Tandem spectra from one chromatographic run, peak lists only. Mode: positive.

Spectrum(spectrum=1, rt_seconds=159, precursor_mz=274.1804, mz_array=[70.0718, 72.0875, 74.0669, 84.0507, 84.0872, 85.0902, 86.1031, 87.1071, 101.0768, 107.0546, 110.0768, 110.1032, 112.1197, 118.0915, 120.0864, 128.1125, 129.1079, 130.0918, 131.0934, 132.0859, 136.0813, 142.0905, 144.0873, 147.1181, 155.1230, 156.0822, 159.0969, 170.0640, 173.1335, 174.1374, 175.1167, 201.1298, 206.1225, 216.9458, 234.9564, 246.1855], intensity_array=[4, 13, 5, 3, 41, 3, 50, 4, 8, 2, 10, 4, 3, 3, 2, 30, 31, 47, 2, 6, 4, 3, 3, 39, 5, 4, 6, 7, 100, 8, 3, 4, 5, 3, 11, 8])

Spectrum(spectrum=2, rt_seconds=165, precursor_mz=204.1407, mz_array=[84.0646, 84.0875, 86.1021, 89.0431, 91.0614, 92.0545, 103.0601, 104.0619, 105.0492, 106.0698, 107.0545, 116.0550, 118.0707, 120.0863, 130.0900, 132.0478, 134.0641, 144.0500, 146.0651, 148.0456, 162.0598], intensity_array=[2, 11, 2, 3, 2, 4, 10, 3, 2, 3, 4, 19, 2, 36, 3, 2, 20, 33, 3, 4, 100])

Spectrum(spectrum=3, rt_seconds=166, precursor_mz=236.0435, mz_array=[84.0854, 86.1026, 103.0586, 106.0693, 110.0774, 116.0540, 120.0866, 130.0920, 133.0556, 134.0648, 136.0807, 144.0492, 145.0536, 146.0649, 147.1184, 161.0517, 162.0599, 163.0633, 164.0750, 174.0282, 174.1319, 184.0134, 190.0223, 192.0380, 202.0210, 208.0310, 208.0636, 210.0480, 217.9906, 218.0165, 220.0320, 221.0204, 228.0603, 233.9906], intensity_array=[4, 3, 2, 2, 4, 9, 10, 3, 3, 12, 2, 19, 3, 5, 2, 2, 100, 8, 7, 3, 2, 3, 5, 6, 6, 3, 6, 11, 3, 6, 17, 3, 11, 5])

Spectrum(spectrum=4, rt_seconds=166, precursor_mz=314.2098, mz_array=[70.0722, 72.0872, 84.0496, 84.0871, 85.0931, 86.1024, 104.0586, 110.0764, 111.0806, 116.0753, 120.0849, 129.1068, 130.0912, 136.0813, 147.1184, 156.0816, 157.1028, 158.1024, 162.0583, 169.1392, 173.1333, 176.0871, 183.1225, 197.1321, 215.1435, 216.1440, 220.1207, 221.1063, 229.1598, 242.0426, 249.1022, 250.0326, 267.1104, 282.0292, 296.0427, 314.2098], intensity_array=[38, 7, 3, 8, 2, 7, 3, 12, 2, 5, 6, 4, 6, 5, 3, 10, 4, 4, 10, 14, 6, 3, 2, 4, 100, 9, 2, 3, 8, 2, 4, 3, 4, 3, 2, 3])

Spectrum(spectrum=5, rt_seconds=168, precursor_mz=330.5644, mz_array=[134.0656, 144.0491, 162.0599, 163.0633, 174.0273, 190.0537, 192.0384, 202.0219, 208.0653, 210.0476, 218.0168, 220.0322, 228.0583, 229.1587, 236.0280, 238.0424, 246.0109, 254.0377, 256.0535, 264.0219, 265.0254, 282.0325, 283.0364, 300.0421], intensity_array=[3, 5, 100, 9, 2, 3, 4, 9, 10, 6, 2, 11, 5, 4, 4, 13, 8, 6, 11, 20, 2, 39, 3, 6])

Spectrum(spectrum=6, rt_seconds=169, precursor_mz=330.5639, mz_array=[134.0651, 144.0494, 162.0600, 163.0627, 174.0271, 190.0544, 192.0374, 202.0218, 208.0644, 210.0480, 218.0176, 220.0323, 228.0589, 229.1586, 236.0275, 238.0427, 246.0111, 254.0368, 256.0533, 264.0219, 265.0251, 282.0324, 283.0352, 300.0406], intensity_array=[4, 5, 100, 8, 3, 4, 4, 9, 7, 7, 2, 11, 5, 5, 3, 14, 9, 6, 13, 18, 2, 35, 3, 5])

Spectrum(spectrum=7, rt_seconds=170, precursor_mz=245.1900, mz_array=[69.0765, 84.0872, 85.0345, 86.1028, 87.1065, 116.0544, 132.1068, 134.0649, 136.0810, 144.0497, 148.0440, 162.0600, 163.0633, 174.0268, 184.0116, 190.0217, 192.0378, 200.0058, 202.0220, 208.0333, 210.0477, 218.0161, 220.0329, 226.0435, 228.0581, 236.0280, 238.0421], intensity_array=[4, 4, 2, 86, 4, 7, 3, 10, 3, 14, 2, 100, 6, 6, 3, 4, 9, 3, 11, 6, 15, 4, 13, 3, 10, 7, 17])

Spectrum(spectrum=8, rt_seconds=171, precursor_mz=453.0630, mz_array=[70.0715, 86.1026, 87.1065, 110.0771, 120.0862, 127.0920, 129.1075, 132.1075, 136.0797, 156.0819, 162.0601, 163.0625, 166.0910, 175.0948, 190.0542, 199.1856, 203.0903, 208.0651, 219.1522, 220.0336, 238.0421, 245.1201, 245.1904, 246.0132, 246.1929, 249.1298, 256.0532, 264.0217, 266.1286, 267.1114, 282.0317, 283.0355, 284.1373, 300.0440, 383.2076, 453.0649], intensity_array=[3, 62, 4, 7, 7, 8, 3, 7, 5, 12, 26, 3, 3, 4, 4, 5, 4, 9, 3, 3, 5, 3, 100, 6, 14, 5, 5, 17, 3, 5, 33, 4, 3, 5, 3, 4])

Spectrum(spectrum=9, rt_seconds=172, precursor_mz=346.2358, mz_array=[70.0722, 72.0878, 84.0864, 86.1025, 87.1053, 104.0588, 110.0758, 116.0768, 120.0866, 127.0928, 129.1088, 130.0560, 130.0913, 136.0808, 141.1069, 143.1228, 147.1175, 150.0625, 155.1234, 156.0817, 159.0960, 162.0598, 171.1538, 175.0965, 187.1485, 199.1859, 201.1299, 215.1426, 221.1073, 233.1528, 247.1169, 262.1455, 267.1118, 282.0319, 300.0145, 328.0093], intensity_array=[7, 15, 8, 100, 7, 6, 22, 6, 9, 17, 10, 5, 15, 7, 4, 5, 8, 7, 9, 20, 5, 13, 18, 6, 5, 28, 5, 12, 6, 12, 4, 6, 7, 5, 7, 13])

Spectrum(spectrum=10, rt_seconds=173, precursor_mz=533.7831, mz_array=[84.0512, 84.0869, 86.1028, 101.0766, 105.0722, 120.0855, 129.1077, 130.0924, 136.0812, 147.1179, 156.0813, 159.0812, 162.0606, 173.1329, 185.0959, 187.1115, 199.0773, 201.1282, 203.1076, 208.0663, 212.1085, 215.1464, 216.1022, 226.1226, 229.1223, 230.1185, 231.1122, 244.1327, 261.1599, 300.1232, 313.1550, 317.1460, 331.1643, 400.1846, 408.2263, 519.2567], intensity_array=[14, 13, 100, 33, 19, 27, 56, 17, 23, 28, 13, 19, 28, 39, 35, 15, 15, 34, 16, 16, 13, 13, 45, 24, 13, 35, 18, 18, 48, 16, 17, 13, 14, 14, 32, 14])

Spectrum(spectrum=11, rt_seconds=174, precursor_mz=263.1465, mz_array=[61.0184, 70.0720, 72.0871, 84.0874, 86.1017, 91.0599, 93.0741, 103.0609, 104.0593, 110.0770, 116.0763, 117.0389, 120.0862, 121.0889, 129.1073, 130.0712, 130.0919, 136.0813, 141.1088, 142.0710, 144.0877, 145.0336, 149.0641, 162.0598, 166.0905, 169.1394, 170.0645, 175.0916, 177.0596, 188.0738, 203.0881, 210.0504, 215.1428, 220.0310, 238.0442, 256.0518], intensity_array=[3, 6, 11, 7, 5, 14, 3, 11, 14, 9, 15, 4, 100, 8, 5, 4, 3, 5, 6, 3, 2, 17, 5, 5, 3, 4, 14, 8, 14, 3, 3, 3, 4, 4, 4, 3])

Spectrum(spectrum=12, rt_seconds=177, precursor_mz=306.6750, mz_array=[70.0723, 72.0879, 84.0502, 84.0875, 86.1029, 93.0501, 110.0768, 111.0791, 116.0755, 120.0854, 127.0939, 128.1138, 129.1075, 130.0933, 147.1193, 156.0819, 162.0612, 166.0668, 166.1023, 173.1337, 175.1235, 176.0865, 193.1111, 194.0971, 195.0960, 201.1272, 204.0806, 211.1220, 221.1078, 222.1110, 239.1187, 249.1023, 250.0861, 267.1130, 268.1132, 305.1576], intensity_array=[3, 3, 7, 6, 32, 3, 100, 5, 3, 8, 3, 3, 6, 4, 5, 12, 4, 12, 7, 5, 7, 36, 3, 15, 4, 3, 8, 4, 34, 4, 19, 20, 10, 33, 4, 3])

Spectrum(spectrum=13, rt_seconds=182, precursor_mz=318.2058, mz_array=[70.0733, 72.0877, 84.0497, 84.0877, 86.1028, 87.0631, 87.1062, 102.0975, 110.0771, 114.0977, 120.0862, 123.1224, 127.0912, 128.1120, 129.1085, 130.0916, 132.0499, 133.0368, 136.0809, 143.1228, 147.1164, 150.0624, 159.1176, 160.1212, 170.0641, 173.1326, 174.1359, 187.1114, 201.1285, 231.0802, 259.1207, 263.1432, 277.1330, 278.1347, 284.1189, 302.1266], intensity_array=[15, 26, 5, 24, 98, 8, 5, 25, 21, 14, 22, 20, 10, 11, 14, 12, 9, 9, 10, 42, 7, 15, 100, 8, 6, 58, 7, 5, 5, 6, 6, 6, 21, 6, 8, 14])

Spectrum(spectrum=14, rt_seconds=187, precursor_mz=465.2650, mz_array=[70.0726, 84.0495, 86.1027, 87.1051, 101.0770, 110.0775, 116.0753, 120.0859, 131.0865, 136.0813, 143.1232, 146.0660, 147.1199, 157.1389, 158.0969, 159.0816, 171.1189, 175.1233, 182.0858, 185.1326, 187.1127, 187.1485, 196.0754, 197.1318, 215.1434, 226.0854, 242.1532, 255.1115, 272.1391, 283.1328, 289.1661, 366.1431, 382.1872, 383.1692, 400.1966, 417.2248], intensity_array=[11, 14, 100, 10, 20, 13, 10, 25, 85, 41, 10, 10, 10, 41, 16, 48, 30, 36, 16, 12, 10, 15, 12, 10, 16, 10, 41, 10, 22, 11, 13, 17, 10, 15, 16, 31])

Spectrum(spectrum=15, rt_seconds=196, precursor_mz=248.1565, mz_array=[84.0875, 91.0594, 103.0601, 104.0664, 105.0768, 107.0543, 110.0769, 110.1022, 112.1173, 113.0775, 119.0539, 120.0617, 120.0858, 121.0678, 129.1435, 131.0545, 132.0599, 133.1073, 153.1054, 155.1231, 156.1263, 163.0429, 178.0820, 179.0890, 181.0694, 182.0781, 197.0982, 197.1326, 207.0845, 210.0722, 211.0762, 212.1822, 225.0953, 226.0979, 229.2073, 238.0414], intensity_array=[14, 12, 10, 4, 4, 10, 4, 3, 19, 10, 9, 11, 3, 3, 5, 14, 3, 4, 2, 55, 4, 3, 3, 5, 3, 8, 3, 3, 7, 14, 4, 4, 100, 16, 4, 4])

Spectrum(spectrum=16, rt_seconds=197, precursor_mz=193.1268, mz_array=[91.0610, 95.0557, 105.0755, 106.0794, 117.0643, 118.0716, 128.0550, 129.0546, 131.0905, 132.0499, 133.0527, 133.1058, 135.0493, 146.0650, 147.0672], intensity_array=[8, 2, 13, 2, 3, 7, 60, 8, 2, 11, 2, 18, 3, 100, 12])

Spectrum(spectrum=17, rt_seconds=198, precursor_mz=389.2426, mz_array=[70.0719, 84.0868, 86.1024, 87.0614, 87.1061, 110.0758, 120.0862, 128.1135, 129.1077, 136.0807, 143.1241, 157.1384, 164.0766, 173.1335, 174.1369, 189.1276, 199.1858, 201.1271, 229.1594, 247.1162, 319.1399, 369.1052, 387.1630], intensity_array=[5, 2, 43, 3, 4, 3, 6, 6, 7, 8, 2, 2, 13, 100, 9, 16, 5, 14, 8, 2, 2, 3, 3])

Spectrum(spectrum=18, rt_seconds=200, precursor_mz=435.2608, mz_array=[70.0716, 72.0873, 84.0866, 86.1025, 87.1063, 110.0764, 116.0766, 120.0849, 129.1067, 130.0922, 132.1070, 133.0906, 133.1090, 136.0813, 147.1165, 156.0808, 159.0963, 164.0763, 171.1171, 173.1319, 185.1692, 186.1702, 187.1492, 199.1120, 201.1278, 204.1379, 215.1431, 227.1075, 267.0938, 272.1770, 285.1046, 301.1516, 318.1816, 329.1842, 431.2619, 433.2807], intensity_array=[30, 25, 19, 100, 17, 47, 18, 77, 68, 21, 13, 13, 13, 65, 19, 17, 28, 28, 17, 19, 53, 13, 16, 46, 22, 33, 60, 53, 28, 13, 61, 13, 34, 20, 14, 18])

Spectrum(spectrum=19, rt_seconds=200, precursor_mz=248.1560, mz_array=[84.0875, 91.0612, 103.0611, 107.0530, 110.0769, 112.1177, 113.0775, 119.0562, 120.0637, 120.0849, 121.0686, 129.1076, 129.1444, 131.0540, 133.1078, 147.1229, 151.0122, 155.1235, 169.0246, 178.0826, 179.0914, 181.0688, 182.0744, 187.0109, 191.0313, 197.1003, 205.0221, 207.0856, 209.0424, 210.0727, 213.0506, 223.0315, 225.0958, 226.0990, 238.0468, 241.0441], intensity_array=[26, 27, 8, 17, 20, 19, 13, 12, 13, 16, 14, 12, 13, 14, 14, 12, 12, 78, 11, 12, 12, 8, 11, 26, 12, 9, 37, 12, 35, 13, 11, 67, 100, 25, 10, 57])

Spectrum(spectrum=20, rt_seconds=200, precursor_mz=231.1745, mz_array=[72.0878, 73.0903, 86.1026, 91.0614, 103.0598, 107.0536, 121.0696, 122.0665, 132.1064, 164.0745, 203.0415, 205.0205, 220.0336], intensity_array=[100, 4, 30, 2, 3, 3, 2, 2, 14, 2, 2, 2, 3])

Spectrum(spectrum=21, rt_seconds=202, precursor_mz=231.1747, mz_array=[72.0880, 73.0890, 86.1028, 107.0557, 120.0854, 132.1082, 205.1027, 223.0325], intensity_array=[100, 5, 26, 2, 3, 10, 6, 3])

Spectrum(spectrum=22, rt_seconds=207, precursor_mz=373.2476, mz_array=[70.0717, 84.0499, 84.0869, 86.1027, 87.1056, 102.0604, 110.0788, 116.0750, 120.0863, 129.0711, 129.1086, 132.1071, 133.1102, 136.0813, 143.1236, 147.1171, 157.1387, 158.1424, 159.0950, 169.1384, 171.1172, 185.0978, 185.1337, 189.1286, 196.1492, 197.1334, 198.1353, 208.1010, 214.1601, 215.1438, 225.1301, 242.1539, 243.1379, 244.1418, 312.1939, 315.1729], intensity_array=[3, 7, 3, 100, 4, 9, 4, 5, 18, 5, 4, 32, 4, 3, 25, 3, 79, 5, 2, 3, 6, 2, 10, 13, 4, 25, 3, 2, 3, 19, 4, 9, 24, 3, 5, 2])

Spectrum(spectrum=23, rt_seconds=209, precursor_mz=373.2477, mz_array=[70.0726, 84.0510, 84.0880, 86.1027, 87.1072, 101.0772, 102.0613, 110.0786, 116.0760, 120.0861, 129.0727, 129.1083, 130.0702, 130.0899, 131.1237, 132.1076, 136.0802, 143.1233, 147.1172, 157.1384, 158.1420, 159.0967, 169.1393, 185.1001, 185.1346, 185.1694, 189.1278, 196.1485, 197.1324, 198.1323, 215.1438, 233.1682, 242.1550, 243.1378, 244.1380, 343.2365], intensity_array=[5, 9, 9, 100, 4, 4, 7, 7, 6, 26, 5, 5, 4, 5, 4, 26, 7, 23, 5, 52, 3, 5, 6, 4, 6, 3, 10, 6, 29, 4, 16, 5, 6, 19, 3, 4])

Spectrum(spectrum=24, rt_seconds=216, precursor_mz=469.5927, mz_array=[70.0725, 72.0875, 84.0868, 86.1022, 107.0548, 110.0763, 116.0758, 120.0864, 129.1073, 130.0701, 136.0820, 137.0645, 147.1173, 159.0965, 162.0807, 166.0916, 170.0650, 173.1332, 177.0591, 186.1321, 187.0911, 206.1220, 207.1242, 213.1428, 215.1440, 229.1591, 235.1473, 236.1316, 241.1372, 242.1528, 243.1398, 250.1467, 258.1629, 277.1939, 307.2058, 455.2561], intensity_array=[8, 11, 9, 35, 9, 10, 9, 60, 16, 16, 13, 18, 10, 49, 17, 9, 17, 20, 12, 14, 18, 100, 15, 11, 10, 18, 12, 51, 14, 9, 9, 15, 32, 10, 10, 47])

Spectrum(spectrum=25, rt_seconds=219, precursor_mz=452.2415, mz_array=[86.1027, 100.0816, 110.0768, 120.0859, 136.0810, 143.1231, 146.0862, 147.0895, 156.0706, 166.0913, 169.1387, 213.1647, 239.1799, 241.1585, 259.1697, 260.1733, 279.1745], intensity_array=[11, 32, 2, 7, 3, 2, 100, 9, 9, 4, 3, 6, 3, 5, 20, 3, 2])

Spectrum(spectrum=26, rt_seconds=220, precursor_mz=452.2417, mz_array=[86.1028, 100.0817, 101.0823, 120.0861, 126.0965, 129.1074, 130.0926, 143.1225, 146.0864, 147.0890, 147.1181, 156.0717, 166.0913, 169.1392, 180.1071, 187.1465, 200.1468, 213.1643, 229.1608, 239.1815, 240.0617, 241.1604, 259.1694, 260.1705, 279.1748, 347.1331, 365.1450, 377.1804], intensity_array=[16, 32, 3, 14, 3, 3, 4, 3, 100, 7, 4, 7, 3, 2, 9, 2, 2, 5, 2, 4, 3, 5, 18, 3, 2, 5, 4, 3])

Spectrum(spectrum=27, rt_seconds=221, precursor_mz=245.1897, mz_array=[69.0768, 79.0606, 81.0768, 86.1024, 87.1055, 91.0598, 93.0754, 95.0922, 105.0729, 107.0557, 107.0913, 109.1081, 111.0862, 119.0918, 120.0868, 121.1068, 123.0499, 125.0630, 125.1024, 131.0876, 132.1072, 135.0876, 135.1227, 145.1071, 153.0970, 163.1534, 209.1578, 232.0327], intensity_array=[9, 5, 2, 100, 3, 5, 5, 6, 3, 2, 20, 6, 2, 3, 2, 8, 2, 2, 3, 3, 6, 2, 3, 4, 3, 11, 3, 3])

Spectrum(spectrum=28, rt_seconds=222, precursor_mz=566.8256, mz_array=[86.1026, 104.0587, 110.0770, 120.0867, 129.1070, 130.0919, 136.0799, 143.1236, 147.1174, 169.1378, 171.1191, 172.1204, 173.1252, 187.1123, 187.1470, 197.1327, 201.1270, 215.1433, 216.1037, 217.1411, 218.1499, 219.1403, 229.1581, 245.1348, 268.1676, 269.1279, 287.1381, 302.1575, 331.2384, 353.1535, 370.1753, 388.1884, 432.2843, 484.3041, 503.3202, 540.2803], intensity_array=[26, 22, 5, 10, 7, 6, 7, 15, 9, 5, 8, 43, 5, 4, 6, 5, 5, 9, 13, 100, 23, 5, 6, 17, 4, 6, 11, 21, 8, 4, 8, 4, 7, 5, 5, 4])

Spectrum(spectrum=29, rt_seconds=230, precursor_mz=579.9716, mz_array=[84.0511, 86.1029, 110.0767, 120.0859, 129.1080, 132.1062, 136.0818, 140.0773, 155.0860, 157.1369, 159.0951, 173.0962, 176.0976, 182.0865, 185.0952, 187.0800, 199.1841, 201.0923, 201.1263, 207.1189, 212.1078, 215.1436, 219.1528, 228.1391, 229.1584, 230.1198, 233.1677, 235.1128, 242.1535, 243.0941, 244.0971, 258.1134, 263.1456, 348.1971, 577.3167, 578.3322], intensity_array=[17, 79, 47, 100, 21, 18, 36, 24, 18, 31, 37, 31, 52, 17, 19, 17, 20, 18, 21, 27, 19, 20, 23, 18, 91, 18, 22, 19, 20, 33, 18, 30, 28, 18, 19, 17])

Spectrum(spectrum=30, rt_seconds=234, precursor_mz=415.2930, mz_array=[70.0720, 72.0877, 86.1026, 87.1055, 100.0803, 110.0755, 120.0858, 121.0905, 127.0922, 130.0711, 130.0908, 132.0860, 141.1058, 143.1229, 156.0830, 159.0957, 170.0650, 171.1178, 187.0858, 188.0744, 201.0967, 205.1010, 215.1445, 229.1577, 258.1647, 259.1716, 271.1731, 301.1588, 318.1851, 360.2550, 377.2810, 395.2444, 395.2943, 413.2026, 413.2539, 413.2983], intensity_array=[13, 10, 53, 10, 12, 16, 53, 15, 21, 16, 10, 11, 10, 42, 14, 68, 19, 9, 11, 17, 11, 8, 14, 11, 10, 32, 13, 16, 10, 12, 19, 11, 19, 9, 100, 16])

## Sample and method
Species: Mus musculus
Mass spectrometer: impact
Study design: Fecal metabolomics of mice infected with Trypanosoma cruzi (Chagas disease model) compared with uninfected mice. Feces were collected repeatedly from before infection up to 90 days post-infection.
Sample: health: Chagas disease (infected); treatment: Trypanosoma cruzi infection (CL+Luc); latitude and longitude as deposited: 32.84 N, 117.26 W; extract: 50% methanol; time: day 28 post-infection; infection phase: post; material: feces; method: LC-MS C18 positive ESI, maXis Impact
Keywords: Chagas, fecal, Trypanosoma cruzi
Accession: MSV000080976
